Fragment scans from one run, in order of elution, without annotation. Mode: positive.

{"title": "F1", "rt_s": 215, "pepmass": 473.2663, "mz_values": [59.063, 116.965, 195.035, 237.084, 279.089, 279.103, 413.036, 415.272, 455.280, 473.264], "intensity_values": [13, 2, 11, 3, 7, 3, 2, 1, 1, 100]}

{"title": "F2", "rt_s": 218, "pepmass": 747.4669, "mz_values": [177.090, 178.090, 382.150, 506.193, 562.251, 618.311, 674.368, 687.365, 730.433, 747.474], "intensity_values": [17, 9, 9, 45, 28, 100, 39, 6, 27, 67]}

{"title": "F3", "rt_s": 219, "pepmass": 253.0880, "mz_values": [59.063, 88.936, 114.954, 116.969, 134.977, 152.990, 195.036, 236.175, 253.088], "intensity_values": [35, 2, 3, 57, 5, 2, 100, 1, 13]}

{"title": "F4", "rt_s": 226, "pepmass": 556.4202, "mz_values": [133.063, 177.091, 195.038, 356.076, 371.204, 371.228, 373.092, 496.232, 539.440, 556.424], "intensity_values": [6, 37, 6, 4, 9, 4, 12, 5, 4, 100]}

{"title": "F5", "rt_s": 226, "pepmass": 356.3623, "mz_values": [59.063, 159.123, 161.098, 253.148, 277.301, 298.309, 339.270, 339.330, 339.350, 356.364], "intensity_values": [100, 2, 4, 10, 2, 7, 3, 10, 6, 34]}

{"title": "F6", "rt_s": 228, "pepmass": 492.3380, "mz_values": [116.971, 195.036, 251.048, 307.108, 363.172, 419.236, 433.273, 475.297, 475.334, 492.343], "intensity_values": [7, 94, 13, 14, 39, 16, 5, 48, 10, 100]}

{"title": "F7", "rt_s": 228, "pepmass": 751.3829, "mz_values": [308.115, 336.140, 364.163, 442.101, 472.131, 528.200, 652.380, 734.358, 751.389], "intensity_values": [3, 2, 2, 3, 9, 25, 3, 100, 19]}

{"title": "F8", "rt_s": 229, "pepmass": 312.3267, "mz_values": [57.074, 60.085, 88.081, 118.088, 221.125, 252.048, 256.260, 256.286, 295.204, 312.326], "intensity_values": [3, 1, 2, 15, 1, 1, 23, 2, 4, 100]}

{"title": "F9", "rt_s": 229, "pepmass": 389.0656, "mz_values": [114.947, 116.967, 134.978, 152.988, 153.000, 195.035, 311.000, 329.007, 371.055, 389.068], "intensity_values": [2, 23, 3, 2, 1, 100, 1, 3, 19, 6]}

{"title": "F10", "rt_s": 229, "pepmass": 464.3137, "mz_values": [165.089, 181.022, 223.057, 423.322, 429.368, 447.100, 447.130, 447.285, 447.403, 464.318], "intensity_values": [38, 20, 4, 5, 24, 10, 5, 100, 8, 36]}

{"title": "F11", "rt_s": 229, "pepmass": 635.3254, "mz_values": [163.108, 219.175, 223.052, 241.196, 361.092, 467.138, 523.194, 579.260, 579.283, 635.320], "intensity_values": [4, 3, 6, 4, 6, 14, 24, 34, 9, 100]}

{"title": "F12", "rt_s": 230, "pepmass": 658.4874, "mz_values": [133.066, 177.091, 221.112, 459.254, 459.271, 598.423, 658.489], "intensity_values": [3, 27, 1, 3, 1, 1, 100]}

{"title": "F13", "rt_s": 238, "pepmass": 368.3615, "mz_values": [59.064, 101.062, 149.024, 217.141, 221.084, 333.188, 333.217, 351.235, 351.279, 368.359], "intensity_values": [79, 40, 23, 24, 21, 38, 15, 61, 19, 100]}

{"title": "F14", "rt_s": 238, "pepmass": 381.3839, "mz_values": [135.110, 172.944, 195.043, 200.974, 240.987, 260.955, 321.218, 363.337, 364.247, 381.385], "intensity_values": [7, 19, 8, 7, 8, 11, 15, 9, 7, 100]}

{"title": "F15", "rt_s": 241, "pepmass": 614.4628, "mz_values": [133.063, 177.091, 281.241, 341.192, 415.234, 489.061, 597.407, 597.436, 597.524, 614.463], "intensity_values": [2, 34, 1, 1, 11, 1, 2, 1, 1, 100]}

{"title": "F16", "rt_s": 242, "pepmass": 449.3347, "mz_values": [59.063, 59.090, 116.977, 195.036, 243.020, 253.242, 413.356, 414.323, 431.016, 449.336], "intensity_values": [94, 3, 4, 8, 3, 2, 3, 4, 4, 100]}

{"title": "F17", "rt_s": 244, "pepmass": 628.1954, "mz_values": [223.063, 267.001, 281.051, 341.018, 355.069, 371.101, 429.089, 445.120, 593.155, 628.194], "intensity_values": [26, 16, 21, 18, 93, 100, 18, 40, 9, 74]}

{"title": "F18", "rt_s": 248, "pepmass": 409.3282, "mz_values": [71.087, 113.133, 149.023, 150.027, 167.034, 168.037, 279.159, 280.164, 392.287, 409.329], "intensity_values": [3, 3, 100, 48, 15, 7, 4, 9, 65, 25]}

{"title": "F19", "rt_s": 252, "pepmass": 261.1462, "mz_values": [98.976, 99.051, 99.981, 140.000, 141.004, 159.000, 159.998, 178.007, 180.169, 261.149], "intensity_values": [100, 15, 15, 9, 24, 28, 51, 33, 13, 32]}

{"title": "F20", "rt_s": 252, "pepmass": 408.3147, "mz_values": [57.073, 71.087, 113.134, 121.030, 149.024, 167.033, 261.146, 279.158, 391.285], "intensity_values": [2, 3, 3, 1, 100, 13, 3, 9, 42]}

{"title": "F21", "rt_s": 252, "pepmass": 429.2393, "mz_values": [59.064, 383.315, 383.334, 429.237], "intensity_values": [4, 6, 6, 100]}

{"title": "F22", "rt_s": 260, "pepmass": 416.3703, "mz_values": [119.084, 195.037, 299.170, 343.120, 381.324, 399.192, 399.248, 399.321, 399.343, 416.369], "intensity_values": [15, 14, 17, 29, 15, 23, 59, 13, 18, 100]}

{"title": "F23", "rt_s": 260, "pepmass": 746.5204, "mz_values": [163.113, 164.118, 203.147, 204.147, 219.175, 220.177, 511.300, 673.413, 729.466, 744.103], "intensity_values": [4, 2, 1, 2, 100, 48, 2, 4, 21, 1]}

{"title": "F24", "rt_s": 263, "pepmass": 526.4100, "mz_values": [89.061, 133.068, 133.080, 177.090, 283.177, 327.197, 443.334, 509.416, 526.414], "intensity_values": [2, 6, 5, 50, 2, 31, 1, 2, 100]}

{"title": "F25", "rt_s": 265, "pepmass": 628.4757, "mz_values": [133.066, 177.091, 281.051, 355.071, 371.100, 415.235, 445.120, 593.156, 611.430, 628.480], "intensity_values": [3, 29, 3, 8, 8, 5, 3, 2, 14, 100]}

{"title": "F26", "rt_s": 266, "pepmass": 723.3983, "mz_values": [59.064, 219.169, 231.195, 661.488, 682.206, 682.236, 706.475, 723.405], "intensity_values": [5, 2, 1, 4, 4, 2, 4, 100]}

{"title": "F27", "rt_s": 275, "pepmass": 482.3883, "mz_values": [133.065, 177.090, 180.057, 283.166, 380.323, 385.293, 422.316, 441.301, 465.365, 465.387], "intensity_values": [40, 100, 5, 74, 5, 5, 13, 10, 13, 7]}

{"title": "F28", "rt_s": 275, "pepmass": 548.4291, "mz_values": [119.086, 165.090, 195.033, 265.105, 431.386, 513.388, 531.260, 531.287, 531.399, 548.434], "intensity_values": [6, 24, 5, 37, 22, 13, 7, 4, 100, 44]}

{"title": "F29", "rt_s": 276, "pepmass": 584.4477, "mz_values": [133.066, 177.091, 195.040, 196.035, 360.328, 371.051, 371.208, 390.064, 567.443, 584.452], "intensity_values": [4, 41, 2, 4, 3, 3, 14, 4, 10, 100]}

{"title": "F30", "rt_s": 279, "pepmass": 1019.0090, "mz_values": [343.343, 344.349, 680.312, 680.371, 681.386, 681.679, 850.087, 1019.012], "intensity_values": [3, 100, 2, 6, 7, 64, 1, 16]}

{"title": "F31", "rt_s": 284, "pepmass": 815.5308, "mz_values": [116.967, 184.073, 195.036, 219.174, 334.178, 362.174, 552.349, 770.504, 798.512, 815.536], "intensity_values": [7, 3, 100, 25, 7, 4, 4, 5, 5, 63]}

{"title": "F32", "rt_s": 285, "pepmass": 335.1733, "mz_values": [223.057, 269.191, 271.209, 300.216, 335.176], "intensity_values": [18, 5, 29, 5, 100]}

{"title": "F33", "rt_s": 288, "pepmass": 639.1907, "mz_values": [335.177, 336.180, 453.122, 454.126, 509.185, 510.187, 565.247, 566.250, 621.309, 622.311], "intensity_values": [7, 7, 9, 10, 23, 31, 11, 34, 21, 100]}

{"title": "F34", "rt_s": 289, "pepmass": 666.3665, "mz_values": [223.051, 271.205, 279.114, 335.177, 433.153, 453.120, 509.184, 565.245, 621.310, 666.367], "intensity_values": [1, 1, 2, 2, 2, 3, 11, 8, 96, 100]}

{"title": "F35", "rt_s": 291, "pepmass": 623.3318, "mz_values": [223.051, 280.119, 336.180, 337.184, 454.125, 455.127, 510.187, 511.190, 566.250, 567.252], "intensity_values": [14, 12, 12, 10, 18, 22, 50, 100, 21, 81]}

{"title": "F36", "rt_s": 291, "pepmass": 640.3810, "mz_values": [336.181, 337.184, 454.127, 455.129, 510.189, 511.192, 566.252, 567.255, 622.313, 623.315], "intensity_values": [3, 3, 5, 5, 15, 25, 7, 24, 8, 100]}

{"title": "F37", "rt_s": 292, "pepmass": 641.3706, "mz_values": [337.183, 455.129, 456.131, 510.188, 511.191, 512.193, 567.252, 568.255, 623.317, 624.319], "intensity_values": [2, 2, 2, 2, 10, 13, 5, 14, 6, 100]}

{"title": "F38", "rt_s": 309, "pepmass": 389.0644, "mz_values": [116.968, 134.978, 152.989, 195.036, 329.013, 371.054, 389.065], "intensity_values": [23, 4, 2, 100, 1, 20, 7]}

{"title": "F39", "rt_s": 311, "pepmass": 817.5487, "mz_values": [163.111, 219.174, 470.226, 526.291, 576.268, 632.331, 688.394, 744.456, 800.516, 817.545], "intensity_values": [7, 16, 7, 7, 13, 24, 59, 24, 12, 100]}

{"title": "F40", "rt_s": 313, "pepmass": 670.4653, "mz_values": [119.086, 239.235, 385.294, 501.358, 519.369, 653.395, 653.434, 653.471, 653.491, 670.462], "intensity_values": [22, 16, 72, 21, 91, 10, 100, 14, 20, 92]}

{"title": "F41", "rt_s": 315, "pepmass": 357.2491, "mz_values": [59.063, 162.942, 217.013, 236.239, 247.196, 340.178, 340.335, 340.361, 348.243, 357.250], "intensity_values": [2, 31, 4, 4, 9, 13, 5, 33, 23, 100]}

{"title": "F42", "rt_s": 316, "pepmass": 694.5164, "mz_values": [184.076, 448.787, 458.422, 474.462, 492.483, 579.517, 579.540, 654.429, 664.995, 694.517], "intensity_values": [2, 4, 4, 7, 12, 2, 6, 4, 11, 100]}

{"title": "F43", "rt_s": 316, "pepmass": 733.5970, "mz_values": [184.073, 673.390, 675.539, 733.590], "intensity_values": [37, 1, 100, 18]}

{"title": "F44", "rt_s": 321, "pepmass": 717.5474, "mz_values": [184.072, 306.288, 467.392, 717.550], "intensity_values": [33, 3, 1, 100]}

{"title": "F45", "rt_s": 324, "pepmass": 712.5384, "mz_values": [59.063, 184.073, 518.478, 540.475, 664.470, 677.211, 682.987, 683.555, 701.556, 712.540], "intensity_values": [1, 31, 1, 22, 28, 4, 5, 3, 100, 82]}

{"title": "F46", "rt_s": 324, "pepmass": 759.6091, "mz_values": [184.073, 701.558, 759.599], "intensity_values": [24, 100, 24]}

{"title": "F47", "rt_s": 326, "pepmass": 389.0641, "mz_values": [116.968, 134.978, 152.987, 195.036, 329.007, 371.053, 389.065], "intensity_values": [25, 3, 2, 100, 1, 19, 7]}

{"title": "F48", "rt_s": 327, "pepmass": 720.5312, "mz_values": [184.073, 280.257, 415.180, 461.784, 500.475, 518.485, 621.347, 680.439, 690.998, 720.532], "intensity_values": [3, 1, 2, 1, 4, 3, 45, 2, 8, 100]}

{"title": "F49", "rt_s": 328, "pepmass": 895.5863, "mz_values": [184.073, 699.319, 701.556, 723.551, 895.583], "intensity_values": [14, 1, 100, 1, 21]}

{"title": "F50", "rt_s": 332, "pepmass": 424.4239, "mz_values": [59.063, 149.024, 195.033, 230.247, 239.150, 355.257, 364.260, 407.243, 407.338, 424.427], "intensity_values": [100, 4, 3, 4, 11, 2, 4, 7, 6, 52]}

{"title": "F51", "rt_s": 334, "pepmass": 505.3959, "mz_values": [58.889, 59.063, 195.038, 505.401], "intensity_values": [2, 59, 1, 100]}

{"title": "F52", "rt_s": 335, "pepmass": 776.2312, "mz_values": [184.073, 281.052, 341.019, 355.070, 371.102, 429.089, 445.120, 503.110, 741.193, 776.228], "intensity_values": [12, 10, 11, 29, 30, 17, 15, 11, 13, 100]}

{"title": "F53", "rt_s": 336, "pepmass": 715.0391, "mz_values": [488.480, 500.486, 655.450, 684.996, 697.529, 715.030], "intensity_values": [5, 19, 22, 22, 17, 100]}

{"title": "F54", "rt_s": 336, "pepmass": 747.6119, "mz_values": [184.073, 689.425, 689.557, 747.610], "intensity_values": [29, 3, 100, 26]}

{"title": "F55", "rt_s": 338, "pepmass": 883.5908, "mz_values": [184.074, 671.536, 689.558, 883.585], "intensity_values": [16, 1, 100, 23]}

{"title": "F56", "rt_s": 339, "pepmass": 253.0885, "mz_values": [59.063, 88.938, 114.951, 116.968, 134.979, 152.989, 195.036, 253.090], "intensity_values": [42, 2, 2, 59, 5, 2, 100, 11]}

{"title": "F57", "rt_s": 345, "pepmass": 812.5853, "mz_values": [184.073, 502.328, 754.534, 806.505, 812.594], "intensity_values": [16, 1, 100, 1, 45]}

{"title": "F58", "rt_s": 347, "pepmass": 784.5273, "mz_values": [184.072, 185.076, 203.148, 219.174, 590.420, 601.478, 724.542, 725.472, 766.593, 767.455], "intensity_values": [31, 3, 3, 100, 2, 3, 3, 2, 2, 3]}

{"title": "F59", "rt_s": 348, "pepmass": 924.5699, "mz_values": [184.073, 730.536, 924.563], "intensity_values": [11, 100, 34]}

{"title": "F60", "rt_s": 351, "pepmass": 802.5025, "mz_values": [203.143, 219.175, 220.178, 619.468, 729.466, 743.463, 785.529, 799.981], "intensity_values": [2, 100, 49, 2, 3, 2, 24, 1]}

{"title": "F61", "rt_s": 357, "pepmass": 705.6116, "mz_values": [125.000, 184.073, 185.076, 186.078, 687.567, 703.321], "intensity_values": [2, 100, 40, 16, 5, 2]}

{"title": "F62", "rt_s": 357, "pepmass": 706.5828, "mz_values": [124.999, 184.073, 185.076, 186.077, 187.081, 688.570, 706.583], "intensity_values": [1, 25, 10, 8, 1, 1, 100]}

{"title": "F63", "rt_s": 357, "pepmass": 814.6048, "mz_values": [184.073, 756.552, 814.604], "intensity_values": [13, 100, 16]}

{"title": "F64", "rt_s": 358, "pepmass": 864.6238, "mz_values": [184.072, 521.507, 522.512, 806.566, 846.620, 864.618], "intensity_values": [11, 2, 2, 100, 4, 20]}

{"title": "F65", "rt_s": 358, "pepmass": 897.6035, "mz_values": [184.073, 703.572, 897.598], "intensity_values": [18, 100, 18]}

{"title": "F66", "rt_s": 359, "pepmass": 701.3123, "mz_values": [125.001, 183.485, 184.072], "intensity_values": [3, 2, 100]}

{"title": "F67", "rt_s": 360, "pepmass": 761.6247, "mz_values": [184.073, 703.573, 761.622], "intensity_values": [24, 100, 14]}

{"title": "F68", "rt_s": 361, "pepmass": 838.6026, "mz_values": [184.073, 780.552, 838.604], "intensity_values": [11, 100, 17]}

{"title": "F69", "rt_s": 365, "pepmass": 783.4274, "mz_values": [125.000, 184.073, 185.076, 521.341, 781.052], "intensity_values": [3, 100, 26, 2, 8]}

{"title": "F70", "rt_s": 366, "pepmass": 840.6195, "mz_values": [184.073, 782.568, 840.621], "intensity_values": [13, 100, 17]}

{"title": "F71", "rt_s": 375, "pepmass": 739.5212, "mz_values": [59.064, 184.073, 556.508, 598.470, 598.493, 680.458, 680.497, 732.546], "intensity_values": [26, 39, 90, 9, 16, 9, 100, 7]}

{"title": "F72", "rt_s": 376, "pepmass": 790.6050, "mz_values": [184.073, 369.349, 404.389, 649.518, 732.551, 756.550, 757.556], "intensity_values": [28, 11, 3, 1, 100, 6, 5]}

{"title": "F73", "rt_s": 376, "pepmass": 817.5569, "mz_values": [184.073, 645.484, 759.568, 769.469, 806.564, 807.569, 808.576, 809.580, 810.584, 811.593], "intensity_values": [40, 10, 22, 12, 100, 30, 40, 36, 12, 7]}

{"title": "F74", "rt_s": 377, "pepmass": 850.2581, "mz_values": [223.069, 281.050, 297.083, 341.023, 355.069, 371.098, 429.091, 445.121, 815.216, 850.250], "intensity_values": [6, 7, 5, 6, 37, 30, 17, 25, 14, 100]}

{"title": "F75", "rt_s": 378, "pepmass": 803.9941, "mz_values": [125.000, 184.073, 185.076, 621.477, 745.467, 758.565, 782.565, 783.568, 784.572], "intensity_values": [1, 64, 6, 2, 2, 5, 95, 100, 25]}

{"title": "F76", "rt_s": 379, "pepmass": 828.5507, "mz_values": [184.072, 623.492, 645.479, 769.473, 770.563, 782.569, 783.559, 806.566, 807.568, 828.543], "intensity_values": [6, 2, 13, 13, 3, 1, 2, 8, 5, 100]}

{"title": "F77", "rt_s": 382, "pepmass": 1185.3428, "mz_values": [184.075, 758.566, 780.557, 781.552, 782.566, 783.567, 805.552, 806.570, 808.588, 1185.337], "intensity_values": [16, 50, 20, 12, 100, 24, 17, 90, 13, 36]}

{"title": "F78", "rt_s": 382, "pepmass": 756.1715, "mz_values": [124.997, 184.072], "intensity_values": [4, 100]}

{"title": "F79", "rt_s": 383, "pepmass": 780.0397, "mz_values": [184.073, 185.075, 597.484, 721.480, 758.567, 759.570, 760.570], "intensity_values": [56, 6, 1, 1, 75, 100, 41]}

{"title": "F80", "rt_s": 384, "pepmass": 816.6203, "mz_values": [184.073, 758.567, 816.614], "intensity_values": [13, 100, 17]}

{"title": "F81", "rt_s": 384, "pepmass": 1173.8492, "mz_values": [758.564, 759.570, 780.545, 782.565, 783.570, 806.569, 807.573, 808.581, 830.567, 1173.837], "intensity_values": [100, 42, 32, 92, 46, 54, 24, 21, 22, 23]}

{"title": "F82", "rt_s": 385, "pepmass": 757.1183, "mz_values": [86.096, 124.999, 184.073, 185.079], "intensity_values": [2, 4, 100, 6]}

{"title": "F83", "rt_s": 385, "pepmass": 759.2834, "mz_values": [86.098, 125.000, 184.073, 185.076, 496.339, 756.130, 757.130], "intensity_values": [4, 7, 100, 16, 2, 3, 4]}

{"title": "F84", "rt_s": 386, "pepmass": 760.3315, "mz_values": [86.098, 125.000, 184.073, 185.076, 186.078, 757.144, 758.131], "intensity_values": [2, 4, 100, 30, 8, 1, 3]}

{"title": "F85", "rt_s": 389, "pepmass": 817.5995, "mz_values": [184.073, 185.076, 758.565, 759.571, 784.583, 785.587, 808.579, 809.586, 817.608], "intensity_values": [17, 2, 9, 100, 1, 1, 17, 13, 28]}

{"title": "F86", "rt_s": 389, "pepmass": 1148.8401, "mz_values": [184.074, 721.474, 746.572, 758.567, 759.571, 780.549, 781.552, 782.567, 785.581, 1148.837], "intensity_values": [9, 5, 5, 100, 35, 59, 31, 21, 3, 37]}

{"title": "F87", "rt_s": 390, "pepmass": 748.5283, "mz_values": [184.073, 185.076, 359.256, 361.275, 388.260, 390.276, 482.263, 607.506, 730.512, 748.537], "intensity_values": [7, 2, 18, 3, 2, 11, 2, 9, 1, 100]}

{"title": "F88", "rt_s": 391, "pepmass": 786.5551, "mz_values": [86.097, 125.000, 184.073, 185.076, 186.077, 784.058], "intensity_values": [2, 3, 100, 44, 18, 8]}

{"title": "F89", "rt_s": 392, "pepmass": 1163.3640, "mz_values": [184.073, 758.565, 759.569, 760.569, 782.567, 783.568, 784.582, 785.584, 808.579, 809.585], "intensity_values": [10, 63, 19, 5, 8, 7, 100, 11, 6, 7]}

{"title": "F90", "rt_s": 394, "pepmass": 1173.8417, "mz_values": [184.073, 746.566, 758.565, 759.570, 780.551, 782.566, 784.585, 785.586, 806.560, 1173.844], "intensity_values": [21, 23, 100, 46, 45, 35, 68, 44, 33, 54]}

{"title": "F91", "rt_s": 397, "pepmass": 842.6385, "mz_values": [184.073, 784.583, 842.635], "intensity_values": [11, 100, 15]}

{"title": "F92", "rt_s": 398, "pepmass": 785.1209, "mz_values": [86.098, 125.000, 184.072, 185.076, 496.336, 782.065, 783.070], "intensity_values": [3, 6, 100, 6, 1, 4, 1]}

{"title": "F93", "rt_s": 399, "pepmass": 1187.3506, "mz_values": [184.072, 758.567, 766.571, 772.581, 782.566, 784.581, 785.583, 806.564, 808.579, 1187.350], "intensity_values": [12, 23, 12, 30, 11, 100, 18, 42, 36, 42]}

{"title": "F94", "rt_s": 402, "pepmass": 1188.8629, "mz_values": [184.073, 758.570, 766.572, 784.583, 785.587, 786.594, 808.582, 809.583, 810.600, 1188.854], "intensity_values": [12, 13, 15, 100, 54, 9, 46, 25, 14, 16]}

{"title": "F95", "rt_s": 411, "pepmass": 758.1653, "mz_values": [86.097, 125.000, 184.073, 185.076, 739.612], "intensity_values": [1, 2, 100, 2, 2]}

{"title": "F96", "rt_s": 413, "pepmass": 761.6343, "mz_values": [86.098, 125.000, 184.073, 184.962, 185.076, 496.335, 497.342, 505.348, 578.520, 759.144], "intensity_values": [4, 8, 100, 4, 40, 3, 3, 1, 2, 17]}

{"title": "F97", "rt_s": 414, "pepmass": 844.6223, "mz_values": [184.073, 185.076, 785.534, 786.598, 834.599, 835.601, 836.609, 837.610, 844.622], "intensity_values": [23, 1, 1, 59, 10, 15, 12, 5, 100]}

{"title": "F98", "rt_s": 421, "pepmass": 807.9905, "mz_values": [184.073, 185.076, 786.598, 787.602, 788.602], "intensity_values": [51, 5, 90, 100, 20]}

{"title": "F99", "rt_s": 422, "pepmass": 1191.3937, "mz_values": [184.073, 760.581, 786.599, 787.599, 788.610, 808.581, 809.586, 810.598, 811.603, 1191.387], "intensity_values": [6, 1, 100, 11, 2, 5, 5, 51, 4, 4]}

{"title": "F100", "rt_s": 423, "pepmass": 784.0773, "mz_values": [86.097, 124.999, 184.073, 185.077, 760.592, 761.583, 762.589, 763.596, 764.590, 765.623], "intensity_values": [1, 2, 100, 5, 1, 5, 7, 3, 1, 2]}

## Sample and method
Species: Homo sapiens
Treatment: before aromatase inhibitor therapy
Material: serum
Method: positive mode
Clinical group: no significant arthralgia, stayed on therapy
Time: baseline
Study: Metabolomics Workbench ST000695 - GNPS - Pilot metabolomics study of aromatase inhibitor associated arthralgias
